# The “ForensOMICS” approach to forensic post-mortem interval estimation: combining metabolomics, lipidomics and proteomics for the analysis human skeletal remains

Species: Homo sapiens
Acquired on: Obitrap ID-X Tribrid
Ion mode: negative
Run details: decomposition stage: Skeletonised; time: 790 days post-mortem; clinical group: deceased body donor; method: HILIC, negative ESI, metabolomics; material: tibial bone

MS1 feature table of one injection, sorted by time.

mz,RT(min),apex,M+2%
652.810,6.29,2.3e4,-
723.587,6.31,8.5e4,-
820.573,6.31,4.6e4,-
820.517,6.31,3.5e4,-
840.543,6.32,1.1e5,16
773.376,6.32,6.2e4,-
436.875,6.32,4.1e4,-
1189.800,6.32,4.1e4,-
1179.771,6.32,3.7e4,64
706.500,6.32,3.7e4,-
726.548,6.32,3.1e4,-
755.351,6.32,2.8e4,-
789.545,6.33,4.2e4,-
908.529,6.33,3.7e4,-
765.528,6.33,2.7e4,-
722.406,6.33,2.4e4,-
844.413,6.34,3.7e4,-
775.564,6.34,2.4e4,-
637.322,6.34,2.3e4,-
700.411,6.34,2.2e4,-
374.905,6.35,6.2e4,-
459.346,6.35,5.8e4,-
498.914,6.35,2.7e4,-
605.886,6.35,2.3e4,-
780.823,6.35,2.2e4,-
576.861,6.36,5.8e4,-
709.361,6.36,3.1e4,-
624.866,6.36,2.9e4,-
896.584,6.37,5.6e4,-
974.599,6.38,1.2e5,24
613.477,6.38,4.7e4,-
1171.741,6.38,3.7e4,-
607.455,6.38,3.7e4,-
1042.586,6.38,3.3e4,-
556.448,6.38,2.6e4,-
1110.573,6.38,2.4e4,-
583.467,6.38,2.4e4,-
586.459,6.39,8.0e4,36
566.477,6.39,5.1e4,-
650.367,6.39,4.5e4,-
655.361,6.39,2.7e4,-
685.340,6.39,2.5e4,-
596.487,6.40,1.2e5,-
957.479,6.42,3.8e4,-
941.495,6.43,7.5e4,49
535.384,6.43,5.6e4,-
889.493,6.43,5.3e4,-
1155.486,6.43,4.0e4,-
648.494,6.43,3.9e4,-
661.399,6.43,3.6e4,-
625.260,6.43,2.8e4,-
618.351,6.44,4.8e4,-
1079.836,6.44,3.4e4,-
469.127,6.44,3.3e4,-
583.213,6.44,3.0e4,-
451.309,6.45,1.2e5,-
1087.499,6.45,8.7e4,-
1081.481,6.45,8.1e4,20
765.572,6.45,7.0e4,-
831.524,6.45,3.8e4,-
958.484,6.45,2.8e4,-
899.510,6.45,2.7e4,-
1025.467,6.45,2.7e4,-
867.514,6.46,9.1e4,-
764.552,6.46,8.5e4,-
511.174,6.46,6.9e4,-
900.525,6.46,5.2e4,-
747.323,6.46,3.3e4,-
494.150,6.46,3.2e4,-
704.581,6.46,3.0e4,-
1003.465,6.46,2.9e4,-
929.529,6.46,2.8e4,-
822.509,6.46,2.7e4,-
422.111,6.46,2.4e4,-
742.812,6.46,2.2e4,-
873.508,6.47,1.2e5,38
606.472,6.47,1.0e5,-
832.539,6.47,7.4e4,-
741.821,6.47,6.0e4,-
753.372,6.47,5.9e4,-
1009.482,6.47,5.5e4,-
861.542,6.47,5.2e4,-
890.497,6.47,3.8e4,-
968.511,6.47,3.6e4,-
377.300,6.47,3.5e4,-
747.308,6.47,2.9e4,-
833.542,6.47,2.8e4,-
601.376,6.47,2.7e4,-
754.388,6.47,2.6e4,-
1080.839,6.47,2.3e4,-
1149.468,6.48,5.3e4,-
1088.502,6.48,4.5e4,-
747.499,6.49,6.2e4,-
1077.470,6.49,3.5e4,-
616.513,6.51,3.6e4,-
1150.472,6.51,3.3e4,-
589.445,6.51,2.4e4,-
863.570,6.52,6.2e4,25
664.477,6.52,2.9e4,-
377.294,6.53,2.5e4,-
849.546,6.54,4.2e4,-
406.305,6.54,3.2e4,-
727.498,6.54,2.9e4,-
819.618,6.54,2.6e4,-
1195.792,6.54,2.4e4,-
807.427,6.54,2.3e4,-
688.489,6.54,2.3e4,-
760.555,6.55,8.5e4,-
370.159,6.56,2.7e4,-
841.565,6.59,8.2e4,-
909.553,6.59,4.1e4,-
488.322,6.59,4.9e4,-
585.487,6.59,4.4e4,-
743.527,6.59,3.0e4,-
745.482,6.59,2.9e4,-
588.836,6.60,4.4e4,-
554.477,6.60,3.2e4,-
600.498,6.60,3.0e4,-
553.329,6.60,2.4e4,-
910.555,6.61,2.4e4,-
714.841,6.61,2.2e4,-
623.451,6.62,3.1e4,-
789.473,6.62,2.4e4,-
359.261,6.64,2.4e4,-
500.850,6.65,2.6e4,-
776.451,6.66,5.9e4,-
886.460,6.66,2.5e4,-
912.603,6.66,2.4e4,-
873.666,6.66,2.2e4,-
560.347,6.67,9.8e4,-
517.298,6.67,8.6e4,-
441.279,6.67,3.7e4,-
688.490,6.68,4.1e4,-
702.542,6.68,3.3e4,-
510.348,6.68,3.0e4,-
420.904,6.68,2.9e4,-
458.878,6.69,4.1e4,-
651.368,6.69,2.3e4,-
775.949,6.70,6.8e4,-
611.502,6.70,4.2e4,-
518.300,6.70,3.0e4,-
813.716,6.70,2.7e4,-
401.924,6.71,3.1e4,-
634.821,6.71,2.5e4,-
706.597,6.72,4.3e4,-
467.303,6.72,3.0e4,-
696.567,6.72,2.5e4,-
367.357,6.72,2.4e4,-
908.628,6.73,6.3e4,-
526.866,6.73,3.7e4,-
802.557,6.73,2.8e4,-
699.587,6.75,7.6e4,-
679.561,6.75,7.3e4,-
588.398,6.75,5.4e4,-
762.941,6.75,5.3e4,-
620.454,6.75,4.0e4,-
725.603,6.76,8.7e4,-
598.503,6.76,6.4e4,-
590.396,6.76,5.9e4,-
567.455,6.76,4.6e4,-
666.460,6.76,4.3e4,-
1053.926,6.76,4.1e4,79
776.599,6.76,3.9e4,-
697.572,6.76,2.8e4,-
720.544,6.76,2.8e4,-
799.427,6.76,2.4e4,-
672.461,6.76,2.4e4,-
670.552,6.76,2.3e4,-
700.582,6.77,6.6e4,-
508.471,6.77,5.4e4,-
822.589,6.77,4.3e4,-
624.471,6.79,2.4e4,-
726.606,6.79,4.3e4,-
596.487,6.79,4.2e4,-
701.585,6.79,2.5e4,-
761.579,6.80,9.9e4,-
633.504,6.80,6.1e4,-
828.573,6.80,4.8e4,-
661.400,6.80,3.0e4,-
586.459,6.80,2.7e4,-
463.894,6.80,2.6e4,-
422.111,6.80,2.3e4,-
584.487,6.81,7.1e4,-
739.549,6.81,4.8e4,-
841.729,6.81,4.2e4,-
880.537,6.81,3.8e4,-
947.522,6.81,3.1e4,-
684.501,6.81,3.1e4,-
955.815,6.81,2.8e4,-
730.491,6.81,2.7e4,-
684.576,6.81,2.3e4,-
710.362,6.81,2.3e4,-
790.404,6.81,2.2e4,-
673.479,6.82,1.0e5,-
734.532,6.82,8.5e4,41
812.548,6.82,6.9e4,-
582.480,6.82,5.7e4,-
1021.527,6.82,4.4e4,-
1089.515,6.82,2.3e4,-
981.831,6.83,5.4e4,-
953.539,6.83,5.4e4,-
689.554,6.83,3.7e4,-
879.538,6.83,3.5e4,-
720.520,6.83,3.3e4,-
801.542,6.83,2.8e4,-
807.424,6.84,3.6e4,-
728.385,6.84,2.3e4,-
534.486,6.85,4.0e4,-
801.403,6.85,3.3e4,-
834.608,6.85,2.8e4,-
983.834,6.85,2.7e4,-
807.537,6.85,2.7e4,-
867.744,6.86,6.6e4,-
603.458,6.86,6.6e4,-
766.545,6.86,5.4e4,-
665.429,6.86,3.5e4,-
714.505,6.86,2.8e4,-
869.390,6.86,2.3e4,-
671.446,6.87,6.6e4,-
593.469,6.87,3.7e4,-
646.470,6.87,3.6e4,-
1070.965,6.87,3.3e4,-
982.833,6.88,5.2e4,-
692.475,6.88,3.8e4,-
939.784,6.88,3.2e4,-
614.413,6.89,6.2e4,91
1105.958,6.89,3.7e4,56
624.519,6.89,3.4e4,-
674.504,6.89,2.8e4,-
698.409,6.90,2.7e4,-
767.483,6.90,2.2e4,-
563.430,6.92,6.4e4,-
696.568,6.92,2.4e4,-
492.897,6.92,2.3e4,-
594.853,6.94,2.9e4,-
1015.220,6.95,1.1e5,-
1139.226,6.95,5.3e4,84
1093.235,6.95,3.3e4,84
651.555,6.96,3.4e4,-
799.572,6.96,2.6e4,-
635.462,6.97,9.4e4,-
608.443,6.97,9.4e4,35
421.278,6.97,3.6e4,-
965.540,6.97,2.7e4,-
700.411,6.97,2.6e4,-
624.865,6.97,2.3e4,-
724.809,6.98,2.9e4,-
897.553,6.99,5.7e4,-
751.407,6.99,2.9e4,-
588.474,6.99,2.8e4,-
769.447,6.99,2.3e4,-
582.819,6.99,2.3e4,-
748.429,7.00,2.5e4,-
684.338,7.00,5.6e4,-
722.406,7.00,3.5e4,-
519.405,7.00,3.1e4,-
377.294,7.00,2.2e4,-
827.418,7.01,3.2e4,-
764.453,7.01,2.7e4,-
629.474,7.02,9.8e4,-
1007.845,7.02,8.2e4,-
860.623,7.02,4.1e4,-
691.444,7.02,4.1e4,-
731.329,7.02,4.0e4,-
965.799,7.02,3.1e4,-
509.350,7.03,1.1e5,-
893.759,7.03,7.1e4,45
697.461,7.03,6.9e4,-
844.413,7.03,5.4e4,-
687.431,7.03,4.7e4,-
702.505,7.03,3.3e4,-
775.594,7.03,2.9e4,-
498.914,7.03,2.7e4,-
746.537,7.03,2.5e4,-
759.431,7.04,3.0e4,-
877.551,7.04,2.9e4,-
895.406,7.04,2.3e4,-
439.282,7.05,8.8e4,-
730.327,7.05,6.4e4,-
630.477,7.05,4.0e4,-
797.397,7.05,3.2e4,-
755.351,7.05,3.0e4,-
765.451,7.05,2.5e4,-
840.470,7.05,2.4e4,-
772.374,7.06,1.1e5,43
726.385,7.06,8.9e4,-
919.597,7.06,2.5e4,-
728.386,7.06,2.3e4,-
635.502,7.07,3.2e4,-
720.485,7.08,4.0e4,-
886.460,7.08,2.5e4,-
633.341,7.09,5.8e4,-
439.352,7.09,4.4e4,-
727.387,7.09,4.4e4,-
683.312,7.09,4.1e4,-
452.311,7.09,3.8e4,-
611.381,7.09,2.8e4,-
698.410,7.09,2.8e4,-
670.470,7.09,2.7e4,-
608.320,7.09,2.6e4,-
878.553,7.09,2.5e4,-
867.744,7.09,2.5e4,-
358.150,7.09,2.4e4,-
658.289,7.09,2.2e4,-
675.388,7.10,1.1e5,-
445.258,7.10,1.1e5,-
1007.845,7.10,9.4e4,-
686.427,7.10,7.4e4,-
600.374,7.10,7.2e4,-
606.322,7.10,6.0e4,-
650.367,7.10,6.0e4,-
431.191,7.10,5.9e4,-
627.493,7.10,5.3e4,-
644.380,7.10,5.2e4,-
823.614,7.10,4.1e4,-
574.848,7.10,3.4e4,-
739.535,7.10,3.2e4,-
512.175,7.10,3.1e4,-
775.486,7.10,3.0e4,-
954.648,7.10,2.8e4,-
675.501,7.10,2.7e4,-
489.285,7.10,2.3e4,-
837.614,7.10,2.2e4,-
527.288,7.11,7.6e4,-
656.883,7.11,5.5e4,-
634.820,7.11,3.2e4,-
904.614,7.11,2.9e4,-
655.361,7.11,2.8e4,-
686.836,7.11,2.3e4,-
585.483,7.12,9.2e4,-
643.550,7.12,8.6e4,-
445.220,7.12,6.5e4,-
561.302,7.12,6.5e4,-
390.890,7.12,5.3e4,-
377.243,7.12,3.9e4,-
397.087,7.12,3.8e4,-
797.591,7.12,3.8e4,-
520.848,7.12,3.7e4,-
422.111,7.12,3.3e4,-
536.280,7.12,3.2e4,-
624.865,7.12,3.0e4,-
560.461,7.12,2.9e4,-
746.799,7.12,2.6e4,-
618.848,7.12,2.3e4,-
558.464,7.13,1.2e5,-
573.483,7.13,1.1e5,-
681.505,7.13,1.1e5,43
534.282,7.13,9.0e4,-
753.545,7.13,7.1e4,-
689.392,7.13,7.1e4,-
708.525,7.13,7.0e4,-
616.504,7.13,6.5e4,-
485.271,7.13,6.5e4,-
840.563,7.13,6.3e4,-
780.563,7.13,6.0e4,32
822.611,7.13,5.9e4,-
536.197,7.13,5.6e4,-
559.306,7.13,5.4e4,-
411.268,7.13,5.0e4,-
755.543,7.13,4.8e4,-
588.836,7.13,4.5e4,-
377.300,7.13,4.5e4,-
477.268,7.13,4.4e4,-
451.269,7.13,4.4e4,-
718.363,7.13,4.3e4,-
616.456,7.13,4.1e4,-
643.524,7.13,3.9e4,-
660.540,7.13,3.8e4,-
566.833,7.13,3.8e4,-
572.341,7.13,3.4e4,-
730.544,7.13,3.3e4,-
808.424,7.13,3.3e4,-
375.256,7.13,3.2e4,-
736.375,7.13,3.1e4,-
1096.693,7.13,3.1e4,-
912.603,7.13,3.0e4,-
447.217,7.13,3.0e4,-
734.627,7.13,3.0e4,-
460.308,7.13,2.9e4,-
612.389,7.13,2.9e4,-
607.325,7.13,2.8e4,-
792.795,7.13,2.8e4,-
595.504,7.13,2.7e4,-
955.651,7.13,2.6e4,-
733.582,7.13,2.5e4,-
662.840,7.13,2.4e4,-
412.271,7.13,2.4e4,-
568.836,7.13,2.3e4,-
531.348,7.13,2.3e4,-
725.604,7.13,2.3e4,-
587.326,7.13,2.3e4,-
930.612,7.13,2.3e4,-
576.861,7.14,1.1e5,-
421.297,7.14,1.0e5,-
578.866,7.14,6.5e4,-
438.287,7.14,5.7e4,-
697.408,7.14,5.4e4,-
646.854,7.14,4.7e4,-
708.825,7.14,4.5e4,-
796.594,7.14,3.7e4,-
